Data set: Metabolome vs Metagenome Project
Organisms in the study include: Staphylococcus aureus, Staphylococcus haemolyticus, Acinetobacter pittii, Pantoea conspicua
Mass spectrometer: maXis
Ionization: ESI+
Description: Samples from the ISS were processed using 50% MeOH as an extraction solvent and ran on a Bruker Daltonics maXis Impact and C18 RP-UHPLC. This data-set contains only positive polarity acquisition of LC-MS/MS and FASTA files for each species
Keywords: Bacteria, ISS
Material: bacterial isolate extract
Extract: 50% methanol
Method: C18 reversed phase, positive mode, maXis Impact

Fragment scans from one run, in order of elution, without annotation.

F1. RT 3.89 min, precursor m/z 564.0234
m (5-20%): 86.0884 100.0657 110.0581 120.0702 130.0924 136.0642 143.1043 171.0986 212.0848 228.1122 242.1690 315.1367 325.1916 329.1484 333.0293 357.1938
s (20-50%): 84.0719 145.0840 155.0670 276.1297
vs (above 50% of base peak): 129.0892 226.1350

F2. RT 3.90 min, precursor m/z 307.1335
w (below 5%): 126.0790 140.0340 142.0426 243.0638 259.0495 307.1339
m (5-20%): 92.0405 110.0533 120.0695 127.0388 141.0395 154.0456 155.0540 157.0343 173.0415 176.0524 218.0034 230.0575
s (20-50%): 155.9967 245.0806
vs (above 50% of base peak): 108.0333 156.0620

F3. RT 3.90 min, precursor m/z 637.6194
m (5-20%): 84.0727 102.0448 127.0726 199.1624 207.0929 211.1273 213.1392 227.1522 228.1492 282.1538 310.1822 323.1586 385.0155 423.1834
s (20-50%): 120.0688 169.1183 183.1333 185.1484 197.1102 311.0503
vs (above 50% of base peak): 129.0892 333.0307

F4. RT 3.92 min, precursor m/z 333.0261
m (5-20%): 76.0700 100.9625 107.0765 108.0320 108.1301 120.0662 128.0305 140.0266 155.9545 189.0455 202.0717 213.9616 214.0410 214.0594 223.0092 225.9965 246.0833 254.1001 279.0746 287.0137
s (20-50%): 156.0623
vs (above 50% of base peak): 333.0239

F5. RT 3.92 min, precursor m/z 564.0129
m (5-20%): 84.0705 86.0854 100.0632 120.0667 127.0709 143.1018 145.0814 155.0657 171.0939 212.0798 215.1143 227.1323 228.1084 242.1595 244.1057 325.1859 329.1445 333.0235
s (20-50%): 276.1250 311.0461
vs (above 50% of base peak): 129.0874 226.1296

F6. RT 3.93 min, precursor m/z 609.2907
w (below 5%): 120.0668 169.0413 231.1428 283.1074 311.0453 333.0256 353.1691 451.2225 479.2150
m (5-20%): 183.0561 184.1321 238.0928 267.0859 352.1660 380.1562 450.2205 478.2102
s (20-50%): 183.1288 379.1544
vs (above 50% of base peak): 266.0839 351.1634

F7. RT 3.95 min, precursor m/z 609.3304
w (below 5%): 102.0464 115.0829 130.0941 200.0923 226.1404
m (5-20%): 120.0741 129.0953 136.0686 183.0654 184.1412 231.1582 238.1079 267.1064 333.0450 380.1818 450.2489 478.2434
s (20-50%): 183.1400 352.1886 379.1771
vs (above 50% of base peak): 266.1006 351.1854

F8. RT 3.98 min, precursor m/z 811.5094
w (below 5%): 308.2092 351.2156 407.2839 450.2954
m (5-20%): 129.1083 155.0888 169.1425 197.1388 226.1660 254.1625 325.2375 326.2411 353.2347 354.2346 424.3121 453.3083 459.2802 811.5074
s (20-50%): 263.1515 361.2116 452.3064
vs (above 50% of base peak): 360.2088

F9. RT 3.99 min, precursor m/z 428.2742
m (5-20%): 120.0867 171.1575 181.1061 199.1542 236.1500 264.1552 270.1956 299.1939 360.2079 369.2664 379.2516 395.2836 398.2673
s (20-50%): 169.1421 171.1214 280.1794 296.2115
vs (above 50% of base peak): 197.1387 199.1173 263.1520 298.1912 397.2643

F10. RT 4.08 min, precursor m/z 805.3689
s (20-50%): 86.0917 120.0765 177.0991 263.1313 302.1409 436.1676 522.2518 634.3369 645.3169 663.3269 689.2828
vs (above 50% of base peak): 129.0988 148.0547 155.0755 261.1373 431.1765 549.2479 560.2161 644.3221 662.3306 688.2707 801.3627

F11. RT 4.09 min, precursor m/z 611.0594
m (5-20%): 155.1152 197.1212 230.1082 240.1275 259.0855 286.1326
s (20-50%): 84.0786 86.0935 102.0509 110.0678 120.0761 130.0445 136.0710 173.1226 185.1242 241.0770 241.1480 355.1912
vs (above 50% of base peak): 129.0989 148.0551 157.1291 226.1480

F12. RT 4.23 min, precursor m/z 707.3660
m (5-20%): 126.0505 136.0703 143.1151 169.1258 185.0522 195.1066 197.1219 202.1148 211.1375 229.1228 264.1336 349.1562 359.1472
s (20-50%): 86.0953 120.0761 183.1419 201.1171 361.1817
vs (above 50% of base peak): 129.0993 263.1300 360.1778 707.3683

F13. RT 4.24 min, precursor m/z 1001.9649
s (20-50%): 86.0944 129.0964 185.1604 215.1311 356.2045 360.1947 489.1277 570.3115 602.2068 692.8272 701.8132 757.8411 822.8679 879.4055 929.4363 960.4183 1001.9666
vs (above 50% of base peak): 148.0558 213.1540 243.1275 247.1212 822.3646

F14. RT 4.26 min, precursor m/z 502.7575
m (5-20%): 263.1465 309.1632 323.1785 335.6761 349.6755 351.6891 381.1950 396.7134 407.7083 420.1684 480.7418
s (20-50%): 287.1471 358.6771 380.6927 420.2142 429.7245 430.2252 474.2195
vs (above 50% of base peak): 120.0841 407.2068 429.2194 502.7581

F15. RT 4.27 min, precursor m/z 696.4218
m (5-20%): 129.0718 143.0835 172.0807 201.0947 216.1005 244.0953 258.1535 276.1639 400.2302 476.2869 502.7580 693.3975
s (20-50%): 84.0827 86.0977 120.0851 240.1397 329.1886 361.2068 499.7187
vs (above 50% of base peak): 129.1060 263.1478 360.2006

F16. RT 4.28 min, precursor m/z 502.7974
m (5-20%): 121.0970 180.1219 251.1378 323.2059 349.7043 371.7167 380.7205 384.2309 396.7428 420.2034 423.2781 474.2542
s (20-50%): 287.1703 358.7086 407.2390 407.7392 420.2476 429.7559 480.7803 502.7952
vs (above 50% of base peak): 120.0935 429.2544

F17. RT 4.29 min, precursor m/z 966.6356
w (below 5%): 169.1526 264.1702 310.1740 362.2363 381.2551 410.2538 459.3100 608.4122
m (5-20%): 263.1674 361.2344 409.2531 480.3329 509.3340 607.4110
s (20-50%): 508.3312
vs (above 50% of base peak): 360.2318

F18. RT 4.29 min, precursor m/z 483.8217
m (5-20%): 126.0665 129.1161 170.1554 185.1136 198.1531 292.1592 297.2320 310.1732 367.3106 393.2895 410.2546
s (20-50%): 140.0865 264.1691 294.2101 360.2312 381.2560 395.3076 409.2504
vs (above 50% of base peak): 169.1521 197.1502 263.1680 296.2291

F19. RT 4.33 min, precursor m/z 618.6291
m (5-20%): 143.0882 217.1436 226.1280 244.1020 244.1418 360.2044
s (20-50%): 86.0996 183.1573 186.0971 201.1337 211.1530 219.1568 234.1568 240.1459 301.1303 393.9874 476.0176 478.0114 558.0367
vs (above 50% of base peak): 120.0858 129.1077 540.0270

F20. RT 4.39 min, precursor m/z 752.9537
w (below 5%): 98.0598 126.0550 296.2036 362.2031 537.3108 541.3099 620.3463 639.3651 650.3958 734.4312
m (5-20%): 183.1513 195.1172 197.1321 211.1457 264.1461 308.2019 409.2520 638.3613 751.4453
s (20-50%): 361.2007
vs (above 50% of base peak): 263.1430 360.1976

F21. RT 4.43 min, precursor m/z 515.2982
s (20-50%): 84.0478 86.0995 156.0869 180.1104 211.1498 329.1415 330.1679 331.1752 346.1801 352.1831 354.1863 369.1968 374.2263 379.7066 401.7344 402.2213 437.2448 451.2563 501.2715
vs (above 50% of base peak): 120.0856 129.1092 183.1560

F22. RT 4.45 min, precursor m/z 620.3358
m (5-20%): 84.0823 86.0969 110.0739 183.1551 215.1477 219.1205 219.1569 226.1627 233.1374 235.1248 331.9627 334.1471 393.9823 415.9861 456.0035 476.0084
s (20-50%): 129.1060 191.1243 478.0103 540.0236 558.0378
vs (above 50% of base peak): 120.0843

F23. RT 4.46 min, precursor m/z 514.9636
s (20-50%): 84.0840 110.0752 120.0843 150.0560 199.0802 211.1506 263.1492 323.1815 330.6719 351.6861 379.7141 401.7252 402.2301 428.2814 444.2329 451.2567 457.2336 474.2345 500.2950
vs (above 50% of base peak): 86.0990 129.1058 183.1547

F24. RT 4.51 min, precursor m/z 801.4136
s (20-50%): 84.0821 86.0580 86.0929 115.0817 129.0986 132.0752 141.1021 169.0919 189.0817 198.1254 211.1386 231.1047 240.1287 272.1738 296.1815 398.1453 400.1902 669.3036
vs (above 50% of base peak): 120.0797 159.0887 186.1206 214.1173

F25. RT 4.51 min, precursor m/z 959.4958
s (20-50%): 120.0768 141.0141 147.0636 187.1409 189.1586 195.0731 197.1252 203.1730 205.1559 207.1711 245.1836 313.1753 385.1209 399.3081 421.3371 440.3454 458.3607 584.8351 597.3565 684.3888
vs (above 50% of base peak): 439.3438 457.3556

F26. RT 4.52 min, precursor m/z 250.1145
w (below 5%): 107.0334 108.0447 109.0509 140.0268 152.0567 166.0242 250.1129
m (5-20%): 135.0507 150.0016 167.0264 183.0533 184.0496 194.0504
s (20-50%): 165.0240
vs (above 50% of base peak): 134.0474 182.0512

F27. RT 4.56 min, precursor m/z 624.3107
w (below 5%): 104.0548 120.0826 287.9505 331.9578 393.9786 413.9812 415.9807 455.9923 558.0277
m (5-20%): 476.0009 477.9984 540.0154
vs (above 50% of base peak): 622.0397

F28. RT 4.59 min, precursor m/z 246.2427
m (5-20%): 88.0761 102.0922 105.0697 107.0864 120.0777 123.0423 130.0910 134.9839 143.0793 147.0996 156.0142 167.0563 171.0471 172.9738 175.9276 177.0183 184.0751 202.2143 224.9472 228.2349 240.9405
vs (above 50% of base peak): 246.2438

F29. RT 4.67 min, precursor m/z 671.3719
m (5-20%): 84.0778 86.0952 102.0523 120.0782 136.0750 147.1113 201.1232 212.1016 226.1543 230.1152 233.1321 241.0861 260.1963 283.1713 311.1726 330.1645 389.2411 587.2711
s (20-50%): 129.1007 157.1336 279.1944
vs (above 50% of base peak): 278.1897

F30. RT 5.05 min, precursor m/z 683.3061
m (5-20%): 130.1010 207.1169 229.1157 308.0672 308.1385 321.1570 332.1701 342.1670 351.1307 504.2110
s (20-50%): 120.0806 129.0997 136.0736 353.1518 365.1459 472.2214 486.2325 516.2143 518.2249 519.2278 530.2277
vs (above 50% of base peak): 683.3034

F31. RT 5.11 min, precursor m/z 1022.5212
s (20-50%): 104.0512 129.1011 148.0603 169.1313 173.0945 191.0846 201.0882 219.0813 228.1276 249.1019 258.1458 272.1258 318.1506 339.1955 339.2469 367.2271 377.2018 387.2120 429.2420 719.3447 1019.4626
vs (above 50% of base peak): 268.1653

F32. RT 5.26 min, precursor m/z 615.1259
m (5-20%): 84.0789 90.9747 129.0683 136.0730 146.0598 159.0776 176.0498 181.0614 219.1485 229.1167 269.0880 281.1209 333.1411 413.2057 478.2076 493.2763 505.2334 555.2478
s (20-50%): 129.1022 320.0586
vs (above 50% of base peak): 120.0813 319.0587

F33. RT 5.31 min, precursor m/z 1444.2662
m (5-20%): 169.1328 173.0954 244.1294 339.2003 406.2087 439.2772 580.3410 681.4011 771.4374 966.5112 1059.0439 1217.1229 1398.9136 1426.8298
s (20-50%): 268.1682 339.2391 367.2326 457.2848 527.3170 770.4384 965.5052
vs (above 50% of base peak): 456.2795

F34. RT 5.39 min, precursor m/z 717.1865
m (5-20%): 136.0749 171.0731 173.1324 199.1078 219.0766 640.1514 641.1536 644.2670 647.1509 648.2354 658.1653 661.1576
s (20-50%): 86.0930 129.1020 587.1473 639.1527 645.1630 646.1578 657.1691 659.1652
vs (above 50% of base peak): 644.1564 717.1890

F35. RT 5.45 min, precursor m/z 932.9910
m (5-20%): 85.0310 129.0540 133.0555 137.1330 147.0651 173.0983 177.1667 189.1639 201.1626 207.1764 301.0903 415.1198 423.3619 424.3610 451.0780 476.2405 478.1245 485.2430 630.2587 632.3944 786.4211
vs (above 50% of base peak): 477.1215

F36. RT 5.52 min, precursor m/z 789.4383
m (5-20%): 86.0951 119.0857 120.0966 129.1022 173.1298 187.0731 215.7675 228.1340 235.1196 276.1547 333.6975 334.7333 384.1870 390.8513 450.8052 481.3685 510.4619 659.8529 695.4585
s (20-50%): 239.0562 331.0647
vs (above 50% of base peak): 789.4417

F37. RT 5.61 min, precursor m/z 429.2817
w (below 5%): 110.0734 129.1008 138.1083 150.8874 231.8934 252.9037 271.1300 295.1452 296.9991 297.1294 306.9234 328.9102 391.8499
m (5-20%): 113.0698 133.0666 147.1093 323.8428 329.8976 334.1616 387.2312 398.8421
vs (above 50% of base peak): 429.2804

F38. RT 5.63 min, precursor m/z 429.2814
m (5-20%): 95.0830 133.0628 142.0232 164.9537 208.0671 215.9369 225.0995 253.0936 253.9292 262.9184 286.9182 289.1247 289.9128 313.2010 319.8630 328.1573 360.0049 362.8773 380.1345 387.2314 410.2373
vs (above 50% of base peak): 429.2837

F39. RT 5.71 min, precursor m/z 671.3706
s (20-50%): 86.0979 120.0788 155.1166 156.1154 157.1319 181.1014 195.1158 199.1096 201.1230 203.1186 226.1540 231.1169 244.1303 269.1594 270.1818 312.1881 318.1472 318.1788 510.7628 665.6614
vs (above 50% of base peak): 110.0684 129.1004

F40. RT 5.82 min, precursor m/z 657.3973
m (5-20%): 127.0952 136.0634 143.1151 186.1281 200.1324 221.1384 226.0848 245.1120 248.9456 388.1207 428.9389 430.3687 450.8311 453.7773 489.4121 562.9193 569.7932 603.6356
s (20-50%): 129.1032 481.3666 482.3622
vs (above 50% of base peak): 657.3944

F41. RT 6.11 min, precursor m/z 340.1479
m (5-20%): 182.9909 340.1509
s (20-50%): 98.9698 124.9854 128.9792 156.0283 158.9874 170.9906 177.0021 219.0407 279.0267 281.1623 294.0473 299.1772 299.2448 311.0504
vs (above 50% of base peak): 130.9949 149.0049 200.9988 219.0061 237.0170 293.0404

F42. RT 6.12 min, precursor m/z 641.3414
w (below 5%): 85.0232 97.0962 138.1298 208.2049 226.2129 244.2222 318.2562
m (5-20%): 95.0799 109.0951 111.1105 123.1089 125.1261 127.0319 137.1249 145.0416 151.1406 207.2016 225.2105 243.2197 317.2532
s (20-50%): 300.2464
vs (above 50% of base peak): 299.2437

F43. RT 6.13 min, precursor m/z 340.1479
s (20-50%): 97.0242 110.9697 116.9779 126.0200 140.0121 149.0040 161.0066 170.9863 182.0249 188.9934 191.0182 219.0401 228.0461 261.0173 279.0232 317.1808
vs (above 50% of base peak): 130.9966 158.9910 200.9970 219.0054 237.0170 293.0392

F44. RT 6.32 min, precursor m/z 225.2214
s (20-50%): 85.0669 95.0483 97.9937 107.0864 112.9916 126.0283 151.0399 170.9587 219.0531
vs (above 50% of base peak): 83.0479 93.0729 94.0434 95.0866 137.0357 138.0265 140.0455 155.0390 165.0560 193.0882 197.0479 197.1560 211.1025

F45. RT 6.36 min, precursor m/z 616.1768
m (5-20%): 89.0641 96.0435 102.0695 103.0964 315.0741 319.2268 331.1891 333.6974 343.1837 353.2022 476.7154 496.1461 502.6676 535.2791 538.3697 614.1674
s (20-50%): 120.0820 131.0853 321.2619 557.1556
vs (above 50% of base peak): 320.2564 616.1725

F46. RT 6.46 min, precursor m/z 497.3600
m (5-20%): 102.0574 113.0762 147.1156 158.9925 188.0995 193.0197 209.0603 256.9602 353.3521 389.8417
s (20-50%): 84.0833 136.0641 151.1464 156.0353 175.1244 210.1108 334.8240 361.3677 421.3232 479.2666
vs (above 50% of base peak): 495.2684 497.3590

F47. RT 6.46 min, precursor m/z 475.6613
m (5-20%): 136.0868 138.0686 157.0365 198.2050 258.0096 318.9568 333.6937 334.0315 379.0377 398.0494 404.7995 409.1955 415.0561
s (20-50%): 137.0625 205.0860 238.9997 387.1506 397.0529 405.1604 406.1614 423.1716
vs (above 50% of base peak): 136.0630

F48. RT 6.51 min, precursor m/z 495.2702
w (below 5%): 70.9806 84.0815 85.0358 98.9842 121.1030 129.0994 130.1070 136.0611 220.9315 223.0225 232.9361 268.7036 283.1124 294.1933 350.8716 401.7138 406.2207 450.4591 493.2650 493.3185
m (5-20%): 120.0791
vs (above 50% of base peak): 495.2717

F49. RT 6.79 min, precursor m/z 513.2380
m (5-20%): 110.0693 121.0680 156.9677 191.1765 197.1345 218.9561 275.9765 276.8854 281.0599 311.2782 327.3007 347.8692 355.2080 405.2636 428.3914 444.2740 463.2783 463.3209 497.2242
s (20-50%): 423.1932 455.2122
vs (above 50% of base peak): 513.2360

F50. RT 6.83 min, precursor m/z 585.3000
m (5-20%): 110.0714 144.0751 184.0375 196.1056 207.0500 211.1582 247.2086 271.1504 482.5625 488.3265 499.2995 509.1422 537.2745 538.2868 541.2704
s (20-50%): 320.2494 541.9462 551.6389 551.6731 583.2915
vs (above 50% of base peak): 551.3248 585.2986

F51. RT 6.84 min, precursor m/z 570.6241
s (20-50%): 121.0637 133.0857 139.9507 144.0775 146.1008 153.1153 173.0943 174.0780 405.2197 423.1820 495.2610 511.2166 513.2433 537.6597 537.9979 543.3166
vs (above 50% of base peak): 277.0960 320.2623 536.6467 536.9778 537.3123 570.6293

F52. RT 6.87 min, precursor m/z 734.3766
m (5-20%): 86.0967 87.0530 124.0831 146.1007 188.1026 225.2126 281.2722 433.2213 433.2991 451.2252 455.2123 668.8342 674.4112 683.9074 684.4105 688.0229 691.3276 712.7587 731.3839 731.8762
s (20-50%): 683.4031
vs (above 50% of base peak): 734.3728

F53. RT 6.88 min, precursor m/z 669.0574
w (below 5%): 133.0856 155.0645 540.2803 625.3624 625.6798 639.3651
m (5-20%): 102.0654 121.0635 144.0785 177.1122 188.1012 210.1152 211.1376 235.1284 407.2043 451.2319 617.3730 617.8680 624.6860 625.0320 639.7022
vs (above 50% of base peak): 669.0563

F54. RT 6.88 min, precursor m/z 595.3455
m (5-20%): 133.0850 147.0781 155.0663 177.1104 185.0770 200.1040 207.0558 233.0708 331.2053 363.1854 364.1851 407.2038 419.2321 451.2185 496.2675 551.6589 565.9977 566.3236 566.6626
s (20-50%): 102.0694 593.6771
vs (above 50% of base peak): 595.3439

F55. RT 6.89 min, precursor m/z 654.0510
w (below 5%): 89.0600 117.0915 124.0812 165.0911 177.1128 203.1148 233.0662 452.2286 610.0145
m (5-20%): 133.0851 166.0891 221.1393 247.2086 291.2313 451.2293 495.2647 624.6975 625.0453 625.3613 652.0303 652.3698
vs (above 50% of base peak): 654.0473

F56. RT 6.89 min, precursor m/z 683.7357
m (5-20%): 84.0504 102.0661 133.0860 144.0787 147.0795 163.0288 175.0953 196.1029 207.0564 210.1166 221.1342 247.2029 495.2575 595.3470 639.3869 640.0437 681.3878 681.7052 681.7377 682.0616
s (20-50%): 639.7072
vs (above 50% of base peak): 683.7319

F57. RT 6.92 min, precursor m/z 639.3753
w (below 5%): 89.0587 124.0821 147.0796 165.0909 166.0886 177.1113 188.1063 221.1318 225.1321 243.1162 495.2495 556.9823 595.6793 637.7184
m (5-20%): 121.0634 133.0862 144.0750 407.2084 451.2313 595.3481 637.3712
vs (above 50% of base peak): 639.3724

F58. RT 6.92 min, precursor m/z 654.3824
m (5-20%): 133.0861 136.0786 144.0777 161.0602 165.0910 166.0909 177.1143 188.1021 195.1216 247.2053 311.1996 451.2248 492.6027 542.3157 566.3175 610.0272 610.3602 610.6930 625.0361 652.3701 652.7116
vs (above 50% of base peak): 654.3835

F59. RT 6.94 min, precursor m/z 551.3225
w (below 5%): 102.0671 135.0806 199.0900 221.1415 271.1505 351.1789 419.2213 435.2205 463.2495 507.2729
m (5-20%): 121.0644 133.0858 147.0824 177.1127 247.2083 363.1765 407.2025 451.2282 495.2515 549.3178 549.6456
vs (above 50% of base peak): 551.3201

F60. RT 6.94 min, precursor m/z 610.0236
m (5-20%): 89.0583 102.0681 121.0649 133.0849 144.0780 147.0806 155.0627 277.1011 291.2332 335.1219 407.2000 451.2301 463.2533 495.2532 565.9945 566.3235 568.9814 571.3229 581.6552 608.0170 608.3486
vs (above 50% of base peak): 610.0182
